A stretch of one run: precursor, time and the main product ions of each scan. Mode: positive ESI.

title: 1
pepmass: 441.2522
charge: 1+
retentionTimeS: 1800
m_z: [57.071, 59.050, 71.086, 81.070, 87.045, 89.060, 90.977, 95.086, 98.984, 101.060, 104.107, 115.076, 117.091, 139.016, 218.879, 258.911, 321.209, 322.212, 339.220, 340.223, 357.231, 395.248]
abundance: [2, 13, 2, 4, 2, 3, 2, 2, 4, 3, 1, 2, 3, 6, 3, 4, 30, 3, 100, 9, 16, 3]

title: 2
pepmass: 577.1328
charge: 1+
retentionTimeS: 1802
m_z: [83.086, 95.086, 104.107, 184.074, 343.160, 345.177, 346.180, 347.174, 348.176, 349.172, 350.176, 363.188, 365.184, 366.189, 367.183, 493.112, 497.281, 500.122, 501.117, 502.125, 519.130, 520.133]
abundance: [3, 3, 3, 11, 13, 100, 23, 79, 28, 77, 4, 14, 11, 4, 12, 4, 12, 4, 12, 3, 27, 4]

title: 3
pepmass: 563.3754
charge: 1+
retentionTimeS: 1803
m_z: [86.097, 184.073, 185.077, 345.177, 483.287, 563.377]
abundance: [1, 25, 2, 4, 1, 100]

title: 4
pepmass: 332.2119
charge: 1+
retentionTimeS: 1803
m_z: [57.071, 81.070, 91.055, 95.086, 98.985, 174.940, 176.989, 180.864, 242.864, 258.877, 259.878, 260.875, 268.263, 269.267, 270.270, 271.272, 285.857, 286.854, 302.867, 303.867, 304.864, 332.212]
abundance: [2, 2, 2, 2, 28, 2, 2, 3, 5, 4, 12, 32, 7, 18, 63, 6, 4, 11, 3, 12, 38, 100]

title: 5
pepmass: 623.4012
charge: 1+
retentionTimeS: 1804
m_z: [67.949, 81.070, 83.086, 87.045, 89.060, 90.977, 95.086, 109.101, 139.015, 184.073, 195.139, 277.216, 279.230, 311.256, 341.145, 343.161, 344.163, 345.158, 361.172, 432.722, 515.165, 543.304]
abundance: [2, 3, 3, 2, 3, 3, 6, 2, 2, 6, 2, 3, 20, 2, 9, 100, 8, 3, 3, 2, 2, 3]

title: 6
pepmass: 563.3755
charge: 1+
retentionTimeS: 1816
m_z: [67.003, 67.007, 86.097, 184.073, 185.076, 327.161, 483.283, 563.377]
abundance: [2, 1, 1, 13, 1, 1, 1, 100]

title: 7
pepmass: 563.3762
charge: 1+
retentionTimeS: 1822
m_z: [184.073, 185.077, 347.156, 563.377]
abundance: [12, 1, 1, 100]

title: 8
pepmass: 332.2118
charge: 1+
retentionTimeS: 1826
m_z: [91.055, 95.086, 98.985, 174.939, 176.989, 180.864, 242.864, 258.877, 259.877, 260.875, 268.263, 269.267, 270.270, 271.273, 285.856, 286.854, 302.867, 303.867, 304.865, 332.212]
abundance: [2, 2, 27, 2, 3, 3, 5, 5, 12, 38, 8, 20, 67, 6, 4, 11, 2, 15, 43, 100]

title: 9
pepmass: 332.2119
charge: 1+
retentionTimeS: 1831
m_z: [57.071, 67.005, 69.071, 81.070, 83.086, 98.985, 180.863, 241.866, 242.864, 258.877, 259.877, 260.875, 268.263, 269.267, 270.270, 271.272, 285.857, 286.854, 302.867, 303.868, 304.865, 332.212]
abundance: [3, 3, 3, 3, 3, 27, 2, 3, 5, 4, 12, 39, 7, 17, 62, 6, 5, 12, 3, 14, 40, 100]

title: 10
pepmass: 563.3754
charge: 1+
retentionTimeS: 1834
m_z: [86.097, 184.073, 185.077, 483.287, 563.377]
abundance: [1, 24, 2, 1, 100]

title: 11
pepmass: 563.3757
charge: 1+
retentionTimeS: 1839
m_z: [59.050, 66.935, 66.938, 86.097, 104.107, 184.073, 185.077, 483.285, 563.377]
abundance: [2, 1, 2, 1, 1, 25, 2, 1, 100]

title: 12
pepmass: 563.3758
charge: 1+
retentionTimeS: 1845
m_z: [66.956, 66.960, 86.097, 184.073, 185.077, 563.377]
abundance: [2, 1, 1, 19, 2, 100]

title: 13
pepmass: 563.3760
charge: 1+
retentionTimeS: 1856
m_z: [123.117, 184.073, 185.076, 231.138, 366.777, 419.331, 499.257, 517.266, 545.263, 563.376]
abundance: [1, 12, 1, 1, 1, 1, 1, 1, 1, 100]

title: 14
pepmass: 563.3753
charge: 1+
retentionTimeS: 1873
m_z: [67.094, 67.098, 86.097, 104.107, 105.111, 184.073, 185.077, 563.377]
abundance: [2, 1, 1, 7, 1, 17, 1, 100]

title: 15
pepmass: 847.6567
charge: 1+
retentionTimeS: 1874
m_z: [67.074, 73.105, 97.031, 103.121, 129.143, 184.073, 310.861, 435.324, 436.327, 453.334]
abundance: [10, 1, 1, 1, 1, 2, 1, 100, 14, 19]

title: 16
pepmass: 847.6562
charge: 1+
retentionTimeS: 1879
m_z: [66.931, 66.935, 435.323, 436.327, 453.333, 454.337]
abundance: [2, 3, 100, 14, 18, 3]

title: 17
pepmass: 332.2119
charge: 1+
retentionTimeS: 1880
m_z: [57.071, 69.071, 81.070, 83.086, 95.086, 98.985, 176.989, 180.864, 242.864, 258.877, 259.877, 260.875, 268.264, 269.267, 270.270, 271.273, 285.857, 286.854, 302.867, 303.868, 304.865, 332.212]
abundance: [3, 2, 2, 2, 3, 24, 2, 3, 6, 4, 11, 35, 7, 17, 60, 6, 4, 12, 3, 14, 40, 100]

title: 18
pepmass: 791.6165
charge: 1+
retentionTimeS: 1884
m_z: [59.050, 90.977, 117.092, 121.029, 124.072, 184.074, 379.282, 435.325, 458.928, 500.469, 611.241]
abundance: [21, 4, 4, 18, 4, 17, 100, 6, 5, 6, 5]

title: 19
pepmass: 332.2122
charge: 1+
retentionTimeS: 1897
m_z: [57.071, 69.070, 83.086, 95.086, 98.985, 174.939, 176.989, 180.863, 242.864, 258.877, 259.878, 260.875, 268.263, 269.267, 270.270, 271.273, 285.857, 286.854, 302.867, 303.867, 304.865, 332.213]
abundance: [2, 2, 2, 2, 23, 2, 3, 2, 6, 4, 11, 37, 7, 18, 62, 6, 4, 11, 3, 15, 42, 100]

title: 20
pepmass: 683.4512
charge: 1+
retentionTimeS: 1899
m_z: [59.050, 90.977, 104.107, 129.047, 203.007, 255.912, 301.141, 302.144, 405.299, 601.317, 649.719]
abundance: [3, 4, 5, 2, 6, 3, 100, 4, 5, 3, 3]

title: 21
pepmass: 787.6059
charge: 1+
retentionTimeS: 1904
m_z: [57.958, 79.928, 104.108, 166.975, 184.074, 187.779, 405.298, 406.764, 435.327, 557.403, 630.458, 777.111]
abundance: [5, 5, 10, 6, 39, 5, 100, 6, 9, 7, 6, 7]

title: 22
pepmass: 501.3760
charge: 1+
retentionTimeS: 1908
m_z: [57.034, 59.050, 90.977, 107.086, 117.091, 258.939, 270.878, 272.874, 274.874, 276.949, 279.233, 334.807, 336.804, 338.801, 339.803, 360.786, 362.783, 364.780, 401.221, 459.248, 483.219, 501.377]
abundance: [1, 34, 1, 1, 8, 3, 4, 5, 4, 11, 1, 1, 12, 20, 4, 3, 6, 8, 1, 2, 3, 100]

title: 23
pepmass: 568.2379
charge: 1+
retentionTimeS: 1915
m_z: [56.934, 57.071, 85.101, 89.060, 90.977, 95.086, 104.108, 218.940, 221.951, 239.960, 271.241, 277.977, 318.194, 351.166, 353.182, 354.185, 371.191, 406.944, 451.155, 505.169, 507.185, 525.194]
abundance: [2, 3, 2, 9, 3, 2, 2, 4, 24, 2, 3, 13, 2, 4, 100, 15, 3, 2, 2, 2, 26, 2]

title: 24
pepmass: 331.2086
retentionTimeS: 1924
m_z: [98.985, 176.989, 178.867, 240.866, 258.877, 259.877, 268.263, 269.267, 270.270, 284.856, 302.867, 303.868, 331.209]
abundance: [24, 2, 1, 3, 20, 2, 14, 100, 15, 6, 22, 2, 96]

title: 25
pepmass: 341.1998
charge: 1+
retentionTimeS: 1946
m_z: [57.071, 67.055, 69.070, 71.086, 81.070, 83.086, 84.960, 95.086, 97.102, 109.102, 121.101, 135.117, 219.212, 295.193, 313.205, 314.207, 319.125, 321.141, 327.183, 331.215, 332.218, 339.154]
abundance: [4, 2, 4, 3, 4, 5, 2, 4, 3, 3, 2, 3, 3, 17, 100, 7, 6, 15, 2, 92, 7, 2]

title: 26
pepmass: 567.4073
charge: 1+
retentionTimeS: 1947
m_z: [57.071, 71.086, 81.071, 83.086, 85.102, 89.060, 95.086, 279.216, 309.151, 311.165, 315.238, 327.161, 328.181, 329.177, 330.180, 333.248, 334.251, 347.188, 348.191, 353.181, 365.199, 507.187]
abundance: [5, 4, 3, 2, 3, 4, 4, 3, 9, 7, 13, 11, 3, 54, 5, 100, 11, 45, 3, 13, 5, 4]

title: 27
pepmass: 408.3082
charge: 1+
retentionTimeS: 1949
m_z: [57.071, 59.050, 67.053, 71.086, 81.019, 89.060, 94.027, 101.060, 108.042, 122.058, 136.073, 150.089, 164.105, 178.120, 192.136, 206.116, 206.152, 221.175, 248.163, 250.178, 266.173, 317.145]
abundance: [2, 2, 6, 2, 100, 5, 34, 15, 9, 7, 8, 14, 12, 13, 10, 3, 11, 6, 7, 64, 16, 6]

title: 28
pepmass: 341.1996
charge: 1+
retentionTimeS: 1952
m_z: [57.070, 69.070, 71.085, 81.070, 83.085, 85.101, 95.086, 97.102, 109.102, 121.101, 135.117, 219.210, 295.193, 305.146, 313.205, 314.208, 319.125, 321.141, 322.144, 331.215, 332.219, 339.153]
abundance: [4, 3, 3, 3, 2, 2, 4, 3, 3, 3, 3, 2, 18, 2, 100, 8, 9, 18, 2, 95, 6, 3]

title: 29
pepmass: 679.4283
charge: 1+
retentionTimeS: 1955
m_z: [59.050, 71.086, 81.070, 89.061, 121.102, 163.148, 175.112, 193.124, 305.246, 306.251, 321.143, 350.992, 351.228, 353.162, 354.169, 355.163, 369.174, 371.174, 372.177, 373.173, 374.178, 635.318]
abundance: [2, 3, 4, 2, 2, 3, 3, 3, 16, 3, 3, 3, 12, 3, 3, 21, 2, 21, 38, 100, 9, 2]

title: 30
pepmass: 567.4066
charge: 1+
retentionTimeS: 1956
m_z: [57.071, 71.086, 85.102, 89.060, 95.086, 109.102, 279.212, 307.137, 309.151, 311.165, 315.239, 327.162, 329.177, 330.180, 333.248, 334.251, 346.191, 347.188, 348.190, 353.182, 365.199, 507.185]
abundance: [4, 4, 3, 2, 3, 3, 4, 1, 9, 9, 9, 11, 57, 4, 100, 10, 3, 43, 3, 11, 5, 1]

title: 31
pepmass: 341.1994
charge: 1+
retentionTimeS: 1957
m_z: [57.070, 69.070, 71.085, 81.069, 83.085, 85.101, 95.086, 97.101, 109.102, 121.100, 135.117, 295.193, 313.205, 314.209, 319.125, 320.141, 321.141, 322.145, 327.182, 331.215, 332.218, 339.154]
abundance: [2, 3, 2, 3, 4, 2, 4, 3, 2, 2, 3, 19, 100, 8, 7, 2, 15, 2, 2, 90, 6, 3]

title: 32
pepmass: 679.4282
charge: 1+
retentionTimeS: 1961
m_z: [81.070, 89.060, 95.086, 105.070, 175.113, 189.164, 193.123, 221.154, 243.038, 303.233, 305.248, 306.251, 347.227, 348.231, 351.228, 353.162, 354.165, 355.162, 371.174, 372.177, 373.173, 374.177]
abundance: [3, 3, 2, 2, 2, 3, 2, 4, 6, 3, 17, 5, 4, 4, 11, 4, 6, 16, 15, 30, 100, 5]

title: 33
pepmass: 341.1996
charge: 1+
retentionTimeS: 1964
m_z: [57.070, 66.958, 69.070, 71.085, 81.070, 83.086, 95.086, 97.102, 109.101, 121.101, 123.117, 135.117, 219.211, 295.193, 313.205, 314.209, 319.125, 320.146, 321.141, 331.215, 332.220, 339.154]
abundance: [4, 2, 4, 3, 4, 4, 4, 3, 3, 2, 2, 2, 2, 18, 100, 8, 7, 3, 14, 80, 6, 3]

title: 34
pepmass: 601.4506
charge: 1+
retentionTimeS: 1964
m_z: [59.050, 89.060, 95.086, 101.060, 333.248, 334.250, 335.247, 345.210, 346.213, 363.220, 364.224, 369.176, 371.193, 372.194, 373.189, 374.193, 543.147, 573.015]
abundance: [2, 1, 1, 2, 2, 1, 2, 100, 9, 30, 3, 1, 12, 1, 12, 2, 1, 1]

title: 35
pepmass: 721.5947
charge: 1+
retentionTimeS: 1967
m_z: [59.050, 81.070, 104.107, 158.903, 247.853, 339.286, 340.287, 369.175, 389.083, 405.298, 406.300, 707.328]
abundance: [5, 4, 4, 4, 3, 46, 4, 6, 4, 100, 5, 4]

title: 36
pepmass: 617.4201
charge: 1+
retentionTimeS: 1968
m_z: [55.935, 57.034, 57.071, 59.050, 66.907, 89.060, 90.948, 95.086, 104.108, 117.091, 133.087, 227.036, 248.050, 301.141, 317.146, 329.231, 347.243, 359.165, 360.182, 361.182, 362.186, 365.254]
abundance: [4, 1, 2, 21, 8, 4, 1, 1, 1, 7, 1, 1, 1, 14, 4, 9, 5, 8, 6, 100, 11, 5]

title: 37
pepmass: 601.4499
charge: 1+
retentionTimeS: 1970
m_z: [59.050, 66.956, 101.060, 334.252, 345.210, 346.213, 363.221, 364.224, 369.177, 371.194, 372.195, 373.189, 374.193, 543.143]
abundance: [4, 3, 3, 1, 100, 10, 30, 3, 2, 15, 2, 13, 3, 2]

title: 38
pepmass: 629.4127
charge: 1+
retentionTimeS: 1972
m_z: [59.050, 81.070, 89.060, 93.071, 95.086, 163.149, 175.112, 189.165, 240.233, 243.037, 268.264, 301.142, 303.232, 305.247, 345.212, 351.226, 354.167, 355.162, 371.171, 372.176, 373.173, 374.178]
abundance: [8, 5, 5, 4, 5, 4, 6, 4, 4, 6, 4, 5, 5, 20, 7, 6, 6, 17, 16, 30, 100, 10]

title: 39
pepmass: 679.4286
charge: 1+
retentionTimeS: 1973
m_z: [67.055, 69.071, 81.071, 95.086, 119.086, 121.102, 136.062, 175.112, 189.164, 221.154, 243.037, 305.247, 306.252, 347.227, 348.230, 351.228, 354.168, 355.162, 371.173, 372.176, 373.173, 374.176]
abundance: [2, 2, 3, 2, 2, 3, 7, 4, 5, 2, 5, 15, 4, 3, 2, 7, 6, 18, 16, 32, 100, 7]

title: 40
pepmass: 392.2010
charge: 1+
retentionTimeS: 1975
m_z: [55.935, 57.071, 71.086, 72.938, 81.070, 83.086, 89.060, 90.948, 95.086, 149.023, 150.027, 151.977, 167.034, 302.867, 315.129, 317.146, 335.155, 338.803, 345.210, 346.213, 363.221, 364.222]
abundance: [3, 14, 17, 1, 1, 1, 2, 2, 1, 100, 12, 1, 9, 1, 2, 8, 2, 2, 10, 5, 4, 1]

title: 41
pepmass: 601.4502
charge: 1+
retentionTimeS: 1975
m_z: [59.050, 101.060, 321.143, 334.250, 345.164, 345.210, 346.213, 363.221, 364.222, 371.194, 373.189, 374.192, 573.014]
abundance: [5, 3, 2, 1, 3, 100, 10, 30, 3, 10, 9, 2, 2]

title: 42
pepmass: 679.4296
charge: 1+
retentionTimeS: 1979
m_z: [57.071, 81.070, 89.060, 93.070, 136.062, 149.133, 175.113, 184.074, 189.165, 203.009, 243.038, 303.233, 305.246, 348.231, 351.228, 354.169, 355.162, 361.182, 371.175, 372.176, 373.173, 374.179]
abundance: [2, 3, 2, 2, 44, 2, 6, 2, 3, 4, 3, 3, 18, 2, 3, 3, 21, 2, 17, 28, 100, 9]

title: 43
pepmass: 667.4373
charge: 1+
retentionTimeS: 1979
m_z: [59.050, 90.977, 91.058, 101.060, 148.013, 230.990, 339.286, 345.210, 347.933, 350.987, 359.027, 359.167, 360.184, 361.183, 369.175, 443.035, 587.331]
abundance: [6, 5, 3, 3, 5, 3, 4, 4, 3, 5, 17, 13, 4, 100, 7, 3, 4]

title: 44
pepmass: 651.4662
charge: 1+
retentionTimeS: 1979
m_z: [104.107, 184.074, 345.210, 346.213, 363.221, 364.225, 369.175, 371.175, 373.175]
abundance: [10, 2, 100, 9, 31, 3, 4, 3, 1]

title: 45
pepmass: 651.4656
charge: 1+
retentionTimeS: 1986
m_z: [59.050, 90.977, 95.086, 104.107, 184.073, 345.210, 346.212, 363.221, 364.226, 367.161, 369.175, 371.171, 372.173, 373.171, 409.845, 491.223, 532.375, 577.030, 624.347]
abundance: [1, 2, 1, 18, 4, 100, 8, 29, 2, 2, 1, 2, 1, 1, 1, 1, 2, 2, 1]

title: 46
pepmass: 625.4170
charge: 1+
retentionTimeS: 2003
m_z: [59.050, 81.071, 83.086, 89.060, 90.977, 95.086, 104.107, 139.016, 239.041, 256.913, 266.981, 305.248, 341.145, 345.211, 351.166, 367.162, 369.177, 370.180, 371.175, 397.208, 483.516, 545.403]
abundance: [4, 4, 4, 2, 3, 2, 3, 4, 4, 3, 4, 13, 2, 8, 16, 4, 100, 9, 4, 14, 2, 17]

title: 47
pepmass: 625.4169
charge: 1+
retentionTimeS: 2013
m_z: [59.050, 81.070, 89.060, 95.086, 133.101, 139.015, 159.013, 262.253, 266.982, 305.246, 345.210, 351.167, 367.161, 369.177, 369.222, 370.181, 371.174, 384.757, 397.209, 545.300, 545.402, 545.771]
abundance: [7, 5, 4, 3, 3, 5, 4, 5, 5, 23, 5, 19, 6, 100, 4, 6, 4, 4, 16, 3, 18, 3]

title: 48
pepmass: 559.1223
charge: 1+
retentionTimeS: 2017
m_z: [57.034, 57.071, 59.050, 81.070, 86.097, 87.044, 117.091, 119.086, 121.101, 165.821, 175.134, 275.716, 305.248, 320.965, 351.163, 355.161, 369.177, 370.180, 371.174, 372.178, 373.172, 491.204]
abundance: [5, 4, 100, 4, 4, 3, 34, 3, 3, 3, 3, 3, 17, 3, 4, 6, 39, 10, 38, 6, 34, 3]

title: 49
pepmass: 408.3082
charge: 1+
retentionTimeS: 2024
m_z: [57.071, 59.050, 80.050, 81.019, 81.070, 89.060, 94.027, 101.060, 108.042, 113.009, 122.058, 136.073, 150.089, 164.105, 178.120, 192.136, 206.152, 221.174, 248.162, 250.178, 251.182, 266.172]
abundance: [4, 5, 3, 100, 3, 4, 34, 21, 9, 4, 7, 8, 13, 14, 18, 10, 12, 5, 4, 52, 3, 6]

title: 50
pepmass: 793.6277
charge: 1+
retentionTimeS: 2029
m_z: [81.019, 90.977, 94.027, 95.007, 108.043, 122.057, 136.074, 150.089, 164.105, 178.120, 184.074, 192.136, 206.152, 221.175, 236.162, 250.178, 268.974, 303.168, 369.177, 480.963]
abundance: [100, 6, 22, 6, 6, 6, 11, 8, 7, 23, 11, 22, 13, 31, 9, 73, 6, 6, 6, 6]

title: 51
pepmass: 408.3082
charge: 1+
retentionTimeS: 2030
m_z: [81.019, 89.060, 94.027, 95.035, 101.060, 108.042, 113.009, 122.058, 123.065, 136.073, 137.081, 150.089, 164.105, 178.120, 192.136, 206.151, 220.168, 221.175, 248.162, 250.178, 251.181, 266.172]
abundance: [100, 1, 37, 4, 6, 10, 1, 7, 2, 8, 3, 13, 13, 16, 10, 10, 1, 6, 5, 52, 3, 4]

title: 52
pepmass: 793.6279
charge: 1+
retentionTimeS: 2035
m_z: [59.050, 81.019, 94.027, 135.866, 150.089, 164.075, 184.073, 192.136, 207.115, 220.167, 221.176, 236.162, 250.178, 260.765, 266.174, 538.812]
abundance: [8, 83, 21, 5, 6, 6, 7, 7, 6, 7, 26, 10, 100, 7, 12, 7]

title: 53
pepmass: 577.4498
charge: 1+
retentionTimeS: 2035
m_z: [57.071, 69.070, 71.086, 86.097, 89.060, 95.086, 97.102, 184.073, 185.077, 272.875, 319.143, 321.209, 322.215, 331.216, 339.221, 340.225, 345.177, 347.174, 349.173, 357.231, 487.325, 497.282]
abundance: [2, 5, 2, 2, 2, 2, 2, 39, 5, 2, 7, 33, 2, 2, 100, 8, 2, 2, 2, 16, 2, 7]

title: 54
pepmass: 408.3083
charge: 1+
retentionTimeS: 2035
m_z: [81.019, 89.060, 94.027, 95.035, 101.060, 108.042, 122.058, 123.066, 136.074, 137.081, 150.089, 151.097, 164.105, 178.120, 179.127, 192.136, 206.151, 221.175, 248.162, 250.178, 251.183, 266.173]
abundance: [100, 3, 33, 2, 9, 9, 7, 2, 9, 2, 11, 2, 16, 16, 3, 8, 14, 6, 3, 53, 3, 5]

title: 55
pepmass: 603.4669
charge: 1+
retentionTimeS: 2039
m_z: [67.006, 69.071, 81.071, 83.086, 90.978, 95.086, 97.102, 111.117, 263.238, 279.232, 321.209, 322.214, 339.221, 340.224, 345.155, 346.183, 347.174, 348.176, 349.173, 357.232, 358.236, 365.183]
abundance: [3, 2, 1, 3, 2, 2, 2, 2, 2, 2, 34, 3, 100, 8, 10, 4, 35, 7, 4, 17, 1, 6]

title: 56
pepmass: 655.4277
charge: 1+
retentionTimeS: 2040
m_z: [57.070, 59.050, 67.000, 81.070, 95.086, 101.061, 175.112, 189.164, 193.122, 287.236, 305.246, 306.250, 345.178, 347.174, 349.174, 355.164, 371.174, 372.176, 373.173, 373.218, 374.176, 515.054]
abundance: [3, 8, 13, 5, 4, 5, 3, 3, 4, 5, 21, 4, 5, 3, 3, 13, 21, 30, 100, 4, 4, 3]

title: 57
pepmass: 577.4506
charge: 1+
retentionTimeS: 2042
m_z: [59.050, 60.081, 69.071, 86.097, 89.060, 95.086, 104.107, 184.073, 185.077, 272.873, 319.142, 321.210, 322.213, 339.220, 340.225, 345.181, 347.175, 349.173, 357.231, 472.136, 497.282, 505.335]
abundance: [2, 1, 2, 2, 2, 2, 12, 41, 3, 2, 2, 35, 2, 100, 12, 2, 1, 5, 16, 1, 7, 2]

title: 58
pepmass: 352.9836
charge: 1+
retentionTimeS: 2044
m_z: [57.071, 69.071, 71.086, 81.070, 83.086, 84.960, 95.086, 97.102, 101.060, 102.971, 109.102, 135.117, 219.210, 274.980, 317.126, 318.151, 319.143, 321.209, 337.153, 339.220, 340.223, 352.984]
abundance: [6, 4, 3, 4, 4, 42, 4, 4, 3, 9, 3, 3, 3, 3, 9, 4, 22, 34, 5, 100, 3, 4]

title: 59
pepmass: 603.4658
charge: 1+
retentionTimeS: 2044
m_z: [57.071, 66.948, 66.952, 83.087, 97.102, 111.118, 245.227, 321.209, 322.213, 339.221, 340.224, 343.160, 344.163, 345.155, 346.177, 347.174, 348.177, 349.174, 357.231, 365.184]
abundance: [2, 1, 2, 2, 2, 2, 1, 33, 2, 100, 9, 2, 2, 7, 2, 26, 4, 4, 14, 5]

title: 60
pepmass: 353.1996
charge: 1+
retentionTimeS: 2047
m_z: [57.071, 69.071, 71.086, 81.070, 83.086, 84.960, 95.086, 97.102, 102.971, 109.101, 120.981, 121.101, 135.117, 205.955, 274.979, 317.126, 319.143, 321.209, 337.152, 339.221, 340.224, 353.199]
abundance: [5, 4, 3, 4, 4, 100, 4, 4, 20, 3, 6, 3, 3, 4, 3, 8, 18, 31, 4, 88, 6, 78]

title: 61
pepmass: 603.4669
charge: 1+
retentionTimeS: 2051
m_z: [57.071, 69.071, 81.071, 83.086, 95.086, 97.102, 111.117, 245.226, 263.236, 321.143, 321.209, 322.213, 339.221, 340.223, 343.160, 345.161, 346.178, 347.174, 348.177, 349.173, 357.231, 365.184]
abundance: [1, 3, 2, 3, 2, 4, 2, 2, 1, 1, 32, 3, 100, 9, 3, 10, 5, 34, 7, 5, 18, 7]

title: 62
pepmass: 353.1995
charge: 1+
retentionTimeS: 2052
m_z: [56.965, 57.071, 69.071, 81.070, 83.086, 84.960, 95.086, 97.101, 101.060, 102.971, 120.981, 135.117, 219.210, 262.253, 274.979, 317.127, 319.142, 321.209, 337.151, 339.221, 340.223, 353.200]
abundance: [1, 2, 2, 2, 1, 100, 1, 2, 1, 14, 3, 1, 1, 1, 1, 3, 6, 10, 1, 28, 2, 66]

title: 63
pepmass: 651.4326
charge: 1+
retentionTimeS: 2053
m_z: [59.050, 67.055, 81.070, 83.086, 95.086, 97.102, 104.107, 147.080, 161.096, 184.073, 193.123, 287.238, 303.233, 305.247, 345.176, 345.212, 351.167, 363.222, 367.161, 369.176, 370.182, 651.426]
abundance: [5, 2, 3, 3, 3, 2, 3, 2, 2, 5, 3, 3, 2, 15, 4, 5, 12, 2, 7, 100, 10, 15]

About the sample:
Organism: Bathymodiolus azoricus
Instrument: Q Exactive
Preparation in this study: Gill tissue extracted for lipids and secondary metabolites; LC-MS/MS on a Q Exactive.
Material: gill tissue
Dataset: Bathymodiolus comp
